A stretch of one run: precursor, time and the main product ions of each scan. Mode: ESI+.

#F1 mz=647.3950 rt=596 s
{"MZ": [184.8885,507.4481,647.3924],
 "intensity": [59,59,999]}

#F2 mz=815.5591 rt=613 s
{"MZ": [184.0742,185.0758,207.9982,216.9227,812.6090,815.5621],
 "intensity": [999,84,106,43,73,423]}

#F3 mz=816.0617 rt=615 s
{"MZ": [124.9996,184.0737,185.0765,208.0009,226.9500,757.5286,812.6323,813.6228,816.0649],
 "intensity": [48,999,68,98,51,46,47,80,550]}

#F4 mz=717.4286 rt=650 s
{"MZ": [216.9229,226.9526,441.2224,497.2798,498.2853,717.4271],
 "intensity": [70,51,50,999,281,225]}

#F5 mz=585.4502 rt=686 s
{"MZ": [158.9648,529.3894,585.4499],
 "intensity": [35,40,999]}

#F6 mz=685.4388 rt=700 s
{"MZ": [685.4380],
 "intensity": [999]}

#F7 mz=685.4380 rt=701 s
{"MZ": [685.4381],
 "intensity": [999]}

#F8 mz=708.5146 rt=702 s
{"MZ": [200.9541,226.9494,439.2061,495.2686,496.2692,551.3282,552.3312,553.3361,607.3914,608.3990,609.4049,663.4569,664.4598,665.4674],
 "intensity": [66,64,187,702,278,999,340,54,817,570,99,788,418,107]}

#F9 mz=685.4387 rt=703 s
{"MZ": [685.4388],
 "intensity": [999]}

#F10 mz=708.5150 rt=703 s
{"MZ": [200.9532,439.2067,440.2042,495.2663,496.2709,551.3301,552.3329,553.3370,607.3939,608.3953,609.4056,663.4553,664.4560,665.4589],
 "intensity": [42,136,69,713,220,725,301,84,999,419,103,763,358,83]}

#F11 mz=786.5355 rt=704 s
{"MZ": [123.0925,124.0872,125.0857,495.2710,551.3369,607.3933,608.3919,663.4545],
 "intensity": [105,999,196,20,29,47,21,33]}

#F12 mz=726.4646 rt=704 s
{"MZ": [685.4379,686.4415,687.4451,688.4479],
 "intensity": [999,498,101,13]}

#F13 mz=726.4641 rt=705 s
{"MZ": [685.4384,686.4414,687.4443,688.4504],
 "intensity": [999,485,103,13]}

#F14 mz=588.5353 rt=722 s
{"MZ": [216.9227,588.5361],
 "intensity": [68,999]}

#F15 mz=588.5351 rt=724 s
{"MZ": [587.5516,588.5387],
 "intensity": [473,999]}

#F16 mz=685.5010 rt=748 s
{"MZ": [617.4362,617.5142,618.5167,619.5291],
 "intensity": [31,999,506,64]}

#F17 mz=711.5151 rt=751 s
{"MZ": [90.9762,643.5305,644.5354,645.5359],
 "intensity": [55,999,468,140]}

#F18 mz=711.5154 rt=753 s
{"MZ": [327.2309,643.5291,644.5322,645.5346,709.1593],
 "intensity": [38,999,553,155,21]}

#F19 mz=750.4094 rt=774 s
{"MZ": [709.3810,710.3809,711.3803,712.3906,713.3850],
 "intensity": [999,486,517,141,61]}

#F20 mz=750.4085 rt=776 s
{"MZ": [693.3491,709.3817,710.3848,711.3801,712.3806,713.3773],
 "intensity": [14,999,469,475,183,14]}

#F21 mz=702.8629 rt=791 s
{"MZ": [90.9766,158.9634,226.9511,280.8956,294.9371,362.9256,430.9119],
 "intensity": [57,215,999,47,62,131,51]}

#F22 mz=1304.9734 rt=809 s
{"MZ": [622.0267,701.9615,702.9620,703.9579,704.9670,711.9421,713.9600,1304.9724],
 "intensity": [71,999,188,490,90,66,48,100]}

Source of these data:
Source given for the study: food metagenome
Acquired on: maXis
Study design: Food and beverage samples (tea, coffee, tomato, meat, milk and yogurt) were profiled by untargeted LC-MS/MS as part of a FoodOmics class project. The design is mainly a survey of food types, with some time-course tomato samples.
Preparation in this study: Ethanol extraction (FoodOmics protocol); C18 reversed-phase UHPLC; Bruker maXis Impact qTOF, positive polarity, MS and MS/MS.
Method: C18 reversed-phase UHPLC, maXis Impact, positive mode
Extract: ethanol
Material: beef
Data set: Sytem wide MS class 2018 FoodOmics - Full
